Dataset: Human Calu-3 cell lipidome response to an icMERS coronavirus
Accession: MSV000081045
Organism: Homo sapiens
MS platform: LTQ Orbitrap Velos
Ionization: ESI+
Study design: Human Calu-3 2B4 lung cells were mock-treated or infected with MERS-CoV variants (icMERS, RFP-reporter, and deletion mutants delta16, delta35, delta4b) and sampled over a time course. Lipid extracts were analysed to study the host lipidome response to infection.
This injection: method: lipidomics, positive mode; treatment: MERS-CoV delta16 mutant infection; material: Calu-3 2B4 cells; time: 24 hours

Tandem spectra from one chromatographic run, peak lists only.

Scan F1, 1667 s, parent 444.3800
m/z	rel. int. [%]
188.0553	9
257.2482	13
285.2231	9
286.1625	10
300.2354	40
324.2907	9
325.3495	37
332.3774	12
340.9611	8
358.9665	21
360.1746	25
371.2282	10
381.3728	10
384.2344	32
385.2613	9
386.4081	28
388.3939	25
399.2668	12
424.0159	14
426.3643	100
427.3853	85
429.1592	43

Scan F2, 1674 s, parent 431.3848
m/z	rel. int. [%]
98.9841	100
128.9532	5
130.0615	3
161.8298	3
182.1955	3
208.9537	23
210.9511	9
264.3002	3
311.2968	6
312.2986	20
320.9129	4
341.0290	4
343.0168	13
361.0257	10

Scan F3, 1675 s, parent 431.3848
m/z	rel. int. [%]
163.0279	13
173.1194	14
181.2075	10
191.1497	5
193.2351	4
198.1980	13
209.0805	12
211.1433	5
226.2205	8
227.1077	13
228.1418	45
229.2329	4
244.0716	100
245.1695	5
302.3475	4
303.3071	5
311.2764	5
312.3201	7
318.9202	10
320.9876	28
343.0580	19
413.4016	15

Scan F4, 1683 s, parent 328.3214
m/z	rel. int. [%]
95.0853	6
97.1011	5
109.1012	5
111.1168	4
123.1171	3
156.1749	11
184.2070	2
212.2376	12
226.8869	5
267.2691	5
282.3156	7
298.3106	3
300.3279	4
310.3110	66
311.2947	48
328.3245	100

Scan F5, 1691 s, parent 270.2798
m/z	rel. int. [%]
81.0948	1
116.1426	1
158.1318	1
172.1184	1
184.1598	1
194.2031	1
199.1987	1
201.2000	1
207.0075	1
214.1945	1
215.2365	1
217.1722	1
228.1795	15
235.1758	7
242.1069	1
252.2607	7
253.2084	16
270.2773	100

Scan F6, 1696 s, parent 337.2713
m/z	rel. int. [%]
95.0851	2
97.1012	1
109.1013	2
111.1171	1
119.0859	1
123.1169	1
135.1177	1
139.1110	1
151.1484	1
219.2116	1
237.2222	1
283.2289	2
301.2361	1
307.2800	1
319.2631	1
337.2721	100

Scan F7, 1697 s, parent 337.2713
m/z	rel. int. [%]
108.9846	2
111.0462	2
123.0980	2
137.0666	1
149.1157	1
151.1728	1
165.1322	1
177.1846	1
179.1552	2
207.0549	1
237.2700	3
245.2530	1
263.3153	1
277.1779	4
279.2432	2
283.1534	17
301.1317	6
302.0776	1
307.2535	12
319.2686	17
320.2632	2
337.2665	100

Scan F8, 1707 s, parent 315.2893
m/z	rel. int. [%]
91.8865	11
117.0701	58
128.9539	12
135.0792	12
161.8698	15
224.2767	11
297.2903	11
297.3350	100

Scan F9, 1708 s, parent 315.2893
m/z	rel. int. [%]
75.0650	18
97.0405	6
111.1372	5
117.0372	16
125.1276	3
139.1412	8
149.0786	4
191.2383	5
205.2150	4
207.8518	5
213.1591	4
231.2549	6
240.3010	9
241.2787	8
243.3084	6
259.2242	4
268.3347	8
269.3038	4
271.2755	5
297.3263	100
298.3452	18
299.2608	4

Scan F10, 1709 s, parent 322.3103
m/z	rel. int. [%]
109.0705	4
123.0577	4
154.0934	4
179.0973	4
196.2025	4
197.1154	4
198.2485	3
207.0334	5
210.1870	7
225.1671	4
226.2178	5
235.1841	4
240.1815	4
247.1761	11
252.3056	6
253.2534	3
263.1396	4
265.2523	11
287.2371	27
304.3081	8
305.3566	100
322.3074	78

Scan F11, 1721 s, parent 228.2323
m/z	rel. int. [%]
88.0298	29
97.1359	8
100.0785	11
102.1154	23
129.0813	3
130.1191	4
144.0679	9
149.1612	3
158.0415	4
168.0955	8
171.1055	5
183.1386	4
186.1276	12
192.1410	8
193.2039	59
209.1058	3
210.1523	30
211.1505	100
220.2395	9

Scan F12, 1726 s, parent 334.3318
m/z	rel. int. [%]
182.1623	3
184.1216	4
219.1801	4
224.2074	4
238.1721	5
250.1959	6
264.2313	5
278.3288	6
299.3034	31
316.3262	4
317.3185	100
334.3341	16

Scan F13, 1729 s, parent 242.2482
m/z	rel. int. [%]
57.0825	3
89.0576	6
102.0706	3
115.0174	3
116.1364	2
117.0808	6
125.0110	2
131.1325	2
143.9358	3
145.1511	4
149.0849	3
177.1660	3
182.0886	2
200.1125	4
205.2166	1
206.2098	2
207.2343	8
208.1906	2
223.2496	3
224.1456	17
225.2560	28
242.2511	100

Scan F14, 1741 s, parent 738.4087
m/z	rel. int. [%]
98.0282	4
111.9712	4
154.1223	4
184.0743	5
207.0396	4
213.1262	13
266.9185	4
293.2904	4
327.2725	4
345.1905	4
529.7534	4
548.2735	29
645.3379	4
720.4030	5
738.4086	100

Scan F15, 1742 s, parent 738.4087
m/z	rel. int. [%]
441.2902	12
455.1083	16
457.4261	32
535.2852	15
548.2317	100
549.5358	25
591.4901	15
597.6451	42
646.7724	23
651.6147	19
652.8841	44
653.5907	18
656.5512	16
678.2357	23
679.5273	26
680.8950	14
694.3781	14
711.5513	15
720.5400	23
721.5008	36
729.8665	13
731.3190	20

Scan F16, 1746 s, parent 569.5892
m/z	rel. int. [%]
128.9538	3
164.9211	4
284.2952	52
285.2987	100
286.3018	54

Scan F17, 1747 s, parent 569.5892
m/z	rel. int. [%]
284.3223	51
285.3017	100
286.2840	55

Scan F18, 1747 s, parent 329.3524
m/z	rel. int. [%]
98.9840	100
106.1425	8
128.9538	23
137.0584	10
173.9932	8
174.9932	12
176.9899	10
179.0764	7
195.0364	15
197.0762	12
209.0977	15
223.0891	7
226.8869	19
244.0855	9
255.1187	12
287.8401	7
295.2030	8
301.3292	15
311.3135	13

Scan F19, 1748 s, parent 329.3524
m/z	rel. int. [%]
123.0800	7
135.0323	12
175.0168	14
176.9791	5
181.1265	10
185.0797	6
203.1617	11
208.9948	11
217.1381	8
245.0265	13
251.0289	43
251.9469	8
252.9184	95
254.0764	7
255.1332	21
257.2987	13
269.0746	15
293.0158	5
301.3767	62
311.2550	100
312.2413	22
313.1447	5

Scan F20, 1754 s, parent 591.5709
m/z	rel. int. [%]
306.3068	56
307.3149	100
308.3361	62
503.4952	4
507.2179	3
529.5483	4
531.5032	6
534.4150	3
573.6041	13
574.5988	14

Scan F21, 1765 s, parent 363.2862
m/z	rel. int. [%]
99.0638	15
121.0817	7
149.0510	11
177.1980	6
195.1088	11
223.1024	5
237.2767	7
239.1865	6
247.1021	37
265.1364	23
279.3453	7
287.2964	11
301.9270	6
303.1953	7
307.2296	19
317.3860	10
319.3351	7
332.6989	8
333.3902	11
336.3998	9
345.3328	100
346.2664	27

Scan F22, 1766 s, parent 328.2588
m/z	rel. int. [%]
130.9779	5
171.1402	4
177.0264	4
201.2084	4
217.0461	7
247.2778	5
251.0487	28
252.1696	12
252.9861	39
255.1795	3
256.3210	4
266.1866	5
270.1087	5
273.3059	7
282.0954	3
283.2926	6
284.3433	4
286.1962	3
293.3123	8
310.3170	100
311.2693	34
312.1749	4

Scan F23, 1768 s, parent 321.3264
m/z	rel. int. [%]
95.0473	6
121.0799	9
123.0814	13
135.0686	6
149.1577	7
163.1949	17
171.0547	8
177.0760	7
179.0972	7
185.0512	6
193.1699	9
207.0913	6
221.2827	7
223.2232	9
239.0247	6
251.1803	6
263.2306	14
265.1167	7
279.2314	8
303.3296	100
304.2592	16
305.3542	55

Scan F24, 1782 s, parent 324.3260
m/z	rel. int. [%]
128.0916	11
149.0820	18
156.0799	10
170.2204	20
184.2220	19
198.2352	23
205.0932	10
207.0027	10
212.2305	26
226.2377	25
233.2355	11
240.2810	27
247.2702	38
252.2604	11
254.2029	18
264.1857	14
265.2920	38
268.3290	50
269.2382	10
289.3003	19
306.2403	100
307.2878	90

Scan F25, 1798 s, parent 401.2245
m/z	rel. int. [%]
311.2136	4
345.1747	100
346.2097	10
355.3188	7
383.3607	22
384.3041	4

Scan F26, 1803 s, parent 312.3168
m/z	rel. int. [%]
275.2934	5
276.3107	8
277.2781	47
294.3262	15
295.2974	100

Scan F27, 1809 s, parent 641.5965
m/z	rel. int. [%]
267.1908	22
283.1526	13
395.3564	18
453.2372	30
496.4742	12
509.3414	19
529.2673	20
544.5048	16
547.4402	18
553.4971	37
557.2927	21
560.0643	38
579.0151	25
581.5598	35
582.4910	38
583.7892	18
584.4019	20
597.6729	43
598.5514	16
605.6688	41
623.5100	100
624.5867	93

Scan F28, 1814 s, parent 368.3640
m/z	rel. int. [%]
200.0558	4
242.2329	6
253.3159	3
278.2797	7
281.2672	4
287.0796	5
295.2304	12
296.3562	4
308.3237	6
309.2833	5
323.2076	5
326.1478	10
327.1065	7
333.3879	4
340.3512	100
341.3739	15
350.3318	51
351.3460	21

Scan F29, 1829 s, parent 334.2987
m/z	rel. int. [%]
109.1456	4
123.0785	4
151.1373	4
177.1762	6
182.1465	4
205.0685	4
209.0247	3
210.1736	4
219.2023	7
222.2404	4
224.1285	5
233.2135	5
236.2733	8
238.2370	11
250.1759	5
264.2915	4
274.1305	5
278.2439	13
289.2754	5
299.2401	50
316.3763	31
317.2661	100

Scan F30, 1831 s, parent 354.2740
m/z	rel. int. [%]
103.0926	63
152.1007	5
165.9241	4
175.1610	32
225.1892	4
267.1156	37
283.1927	5
285.0310	13
294.3046	4
308.3268	8
311.2621	4
312.3873	6
318.3170	9
319.3259	4
326.3063	4
336.3144	100
337.3072	43

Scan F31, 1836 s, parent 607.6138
m/z	rel. int. [%]
298.3220	66
310.2829	3
323.2446	100
341.2226	6
551.4703	5
589.6633	9
590.5379	4

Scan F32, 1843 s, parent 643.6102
m/z	rel. int. [%]
221.1241	14
270.3212	12
307.3246	11
332.2693	19
341.3998	19
358.3429	16
388.0893	17
407.4942	17
520.6982	13
530.1207	13
531.6513	18
539.5290	11
549.8862	18
567.5545	26
585.6118	28
596.7552	12
608.4456	25
611.7917	16
625.5179	100
626.5453	20
629.2928	13
635.1081	36

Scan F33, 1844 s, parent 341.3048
m/z	rel. int. [%]
81.0546	25
83.0146	13
85.0191	10
95.0518	26
97.0439	38
98.9910	4
109.1296	22
111.0525	17
123.0173	15
125.0857	6
137.0853	10
151.1196	10
165.1822	5
179.2213	6
193.1652	4
249.2872	8
265.2747	5
267.2284	54
285.2565	100
296.3297	5
323.1886	21
324.3596	4

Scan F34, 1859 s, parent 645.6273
m/z	rel. int. [%]
183.9920	8
334.3138	100
361.2133	6
488.2941	18
527.3542	4
585.0715	5
585.9017	3
586.5307	3
601.5764	4
603.4852	4
609.5132	3
623.6707	3
627.5483	16
628.5956	5

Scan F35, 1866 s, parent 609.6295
m/z	rel. int. [%]
106.0785	4
149.0444	9
164.0110	5
169.8245	5
192.9843	5
221.0840	14
285.0104	15
298.3104	49
312.3266	100
323.2262	29
324.2297	62
325.2311	26
341.2391	7
355.0706	46
400.9849	10
447.3824	19
570.0698	6

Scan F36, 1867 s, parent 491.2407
m/z	rel. int. [%]
169.0269	5
184.9855	5
206.9767	4
208.9845	5
223.9783	8
224.9793	100
379.1929	5
487.2094	9
489.2248	33
491.2406	60

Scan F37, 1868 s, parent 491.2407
m/z	rel. int. [%]
164.8895	11
168.9171	14
185.0986	16
206.9957	17
329.2372	9
379.3156	13
389.4524	13
403.4037	12
419.4628	17
431.3780	36
433.4504	25
434.3476	41
435.2908	97
444.5064	10
449.3388	9
455.4255	14
472.4052	11
473.4447	100
474.5036	39
483.0347	8
487.2256	12
489.3059	41

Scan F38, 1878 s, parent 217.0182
m/z	rel. int. [%]
83.1021	4
101.0088	3
108.9873	4
111.0399	41
114.0056	8
114.9713	32
125.0282	7
128.1097	4
129.0369	10
147.0636	7
155.0344	100
156.9936	50
157.9644	12
159.1304	12
161.0585	36
172.1216	4
173.0640	93
175.0169	30
196.1515	4
199.1117	87
200.0996	8

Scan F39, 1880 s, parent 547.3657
m/z	rel. int. [%]
262.9818	11
266.2359	9
315.2870	6
347.1204	8
353.1959	12
371.2202	10
442.3469	7
443.3786	9
453.3753	9
462.3176	19
471.2712	8
487.3748	18
488.7393	8
489.6932	16
502.5110	10
503.3514	15
511.6122	8
512.6121	8
526.1478	7
528.6162	15
529.5120	100
530.4923	51

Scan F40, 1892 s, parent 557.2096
m/z	rel. int. [%]
183.1193	12
340.0265	12
539.2750	21
540.2242	100

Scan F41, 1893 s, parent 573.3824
m/z	rel. int. [%]
327.0861	20
333.3800	17
372.3717	14
440.5390	19
455.4618	13
473.4953	17
485.5067	15
487.2632	13
488.2169	31
489.2248	26
492.7169	15
499.5535	20
500.5717	12
511.4037	24
512.6036	15
515.2318	64
516.4769	15
517.5724	29
528.5460	16
554.7436	16
555.4988	100
556.5893	77

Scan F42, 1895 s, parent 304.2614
m/z	rel. int. [%]
96.9486	4
106.9293	5
129.9427	3
134.1020	5
137.0848	5
161.1928	8
185.0379	3
186.9709	9
188.1581	3
190.0946	12
203.2214	5
215.1951	7
231.2815	3
244.0506	26
245.0880	6
246.9150	9
259.3150	14
262.1181	10
263.0359	7
269.3181	14
286.3519	41
287.3586	100

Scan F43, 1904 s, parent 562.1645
m/z	rel. int. [%]
171.0299	3
304.1966	5
361.2749	39
362.4091	16
477.3423	8
479.9830	5
500.4506	5
502.9092	10
503.8004	5
508.7140	4
515.9052	7
516.6028	40
517.4487	100
523.8638	4
527.5713	5
530.4473	4
532.3880	4
537.3399	4
543.5242	18
544.6732	62
545.6359	5
553.5226	8

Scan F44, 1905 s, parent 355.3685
m/z	rel. int. [%]
103.0836	10
115.0604	4
136.9228	6
149.0636	11
156.9718	6
175.1261	14
176.1033	6
179.1952	9
181.1108	5
197.0632	4
239.2034	6
245.2432	5
263.2592	4
267.0313	11
268.9610	6
270.9572	16
295.0740	9
296.3007	18
299.1898	20
313.2586	5
337.2769	100
338.3947	13

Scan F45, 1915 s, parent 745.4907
m/z	rel. int. [%]
94.8766	6
98.1186	6
117.0704	10
138.1048	6
184.0735	63
185.0761	9
193.1010	18
203.9727	6
219.1746	100
229.8867	6
257.0980	7
261.2392	8
291.7000	6
417.2386	6
434.9236	6
471.0322	7
531.7251	6
587.4976	7
591.2196	7
745.4905	20

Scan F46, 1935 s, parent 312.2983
m/z	rel. int. [%]
81.0783	4
95.1262	6
97.0980	4
111.0419	3
123.1102	4
124.0727	4
137.1208	6
139.1147	3
157.0945	4
220.1996	7
222.2155	6
226.8422	5
236.0829	4
238.2198	13
239.1841	24
240.2051	100
253.1794	4
257.2148	18
258.1984	67
277.2108	21
294.3399	19
295.2461	38

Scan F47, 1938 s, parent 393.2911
m/z	rel. int. [%]
113.0497	39
114.0388	25
122.9684	4
148.9403	84
149.9567	72
150.9934	50
166.9714	15
168.0773	9
168.9995	7
262.1799	11
263.1944	10
279.2121	17
280.1442	55
281.1647	100
333.2549	3
335.3363	13
351.4347	6
357.3610	9
375.3295	39
376.2956	22

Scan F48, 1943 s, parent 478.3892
m/z	rel. int. [%]
193.1789	8
194.7996	8
205.1812	9
320.9562	9
339.2878	6
365.4315	12
381.2383	13
389.4791	12
393.1222	10
406.4481	6
407.4972	12
417.4397	8
419.6882	8
420.9635	12
422.3215	10
446.3192	9
459.8138	16
460.5146	95
461.4332	69
462.4286	10
470.4143	9
478.3843	100

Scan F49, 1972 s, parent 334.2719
m/z	rel. int. [%]
109.0631	13
113.0119	10
129.0693	15
135.1036	18
149.1706	23
149.9201	11
161.1539	13
176.1871	15
179.2068	34
192.1570	23
193.2082	53
216.2622	11
218.2393	15
222.2589	19
224.2580	26
233.2072	12
247.0496	61
249.0698	100
276.1096	30
292.2549	20
293.0848	33
317.3460	47

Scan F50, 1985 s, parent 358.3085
m/z	rel. int. [%]
106.0218	1
127.1093	1
128.9549	4
166.8410	1
270.1850	2
295.8066	2
296.3319	28
318.8527	2
340.3585	5
358.3091	100

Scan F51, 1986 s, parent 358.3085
m/z	rel. int. [%]
109.1366	6
135.0293	4
163.0455	8
203.1981	11
215.2355	25
222.2344	5
226.1488	9
229.1044	12
232.1955	6
260.1489	8
261.2851	5
269.9999	7
284.3081	5
285.2372	6
289.1479	7
296.3553	100
299.2700	10
314.0701	5
315.3177	9
316.2702	10
322.3314	15
341.2991	38

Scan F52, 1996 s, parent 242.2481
m/z	rel. int. [%]
88.1246	24
102.0953	25
111.0939	8
121.0095	6
126.0507	8
142.0796	9
156.9111	15
158.1779	6
158.9449	6
165.1374	20
169.0275	14
177.1399	8
182.2133	18
183.0926	9
184.2267	16
196.1949	23
200.1205	15
206.2115	17
207.2368	15
209.1123	12
224.2445	100
225.2036	44

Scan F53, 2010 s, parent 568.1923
m/z	rel. int. [%]
353.1624	4
371.1745	40
483.1834	6
507.5967	4
509.4762	5
510.4995	4
519.1008	100
549.4761	4
550.4938	6
551.3712	11

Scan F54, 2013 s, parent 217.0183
m/z	rel. int. [%]
109.0631	3
110.9254	8
128.9845	13
154.9852	57
157.0432	44
157.9989	12
161.0749	5
173.0413	100
175.0058	9
199.0327	63

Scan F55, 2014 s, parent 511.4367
m/z	rel. int. [%]
367.4344	8
421.3946	11
439.4335	100
493.4574	45

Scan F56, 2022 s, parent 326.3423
m/z	rel. int. [%]
97.0505	6
110.0496	8
111.1048	4
122.0503	5
135.0933	6
149.1232	7
150.1462	6
175.0023	7
207.1559	6
231.1737	9
241.1097	6
250.9650	100
266.0797	17
267.1902	26
269.2950	5
271.3267	6
290.2913	43
291.3448	51
292.2835	5
298.3228	8
308.2867	59
309.3134	98

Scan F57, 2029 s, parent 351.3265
m/z	rel. int. [%]
95.0853	59
97.1009	44
109.1012	80
111.1168	29
113.0596	39
123.1170	78
137.1327	100
141.0913	31
151.1483	42
165.1275	22
165.1646	26
179.1796	24
183.1383	95
197.1539	19
207.1744	24
221.1904	20
249.2221	28
263.2365	19
316.3086	26
333.3142	65
334.3181	22
351.3217	71

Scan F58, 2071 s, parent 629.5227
m/z	rel. int. [%]
363.2766	2
431.3372	22
461.3353	3
475.3999	8
487.4018	3
517.3976	40
543.4620	8
614.4989	2
629.5204	100

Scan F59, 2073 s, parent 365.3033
m/z	rel. int. [%]
109.0825	6
132.9961	6
151.1364	5
179.1634	7
202.1109	3
205.0715	13
219.1563	6
231.1024	3
237.1693	3
265.3260	6
277.1333	7
281.2634	10
289.3125	8
305.3041	18
306.8503	5
319.2585	4
329.2398	6
337.3138	3
347.2731	100
348.2350	19
349.0345	5

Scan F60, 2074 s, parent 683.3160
m/z	rel. int. [%]
309.3242	3
429.2024	9
623.4778	4
665.5234	12
666.4193	100
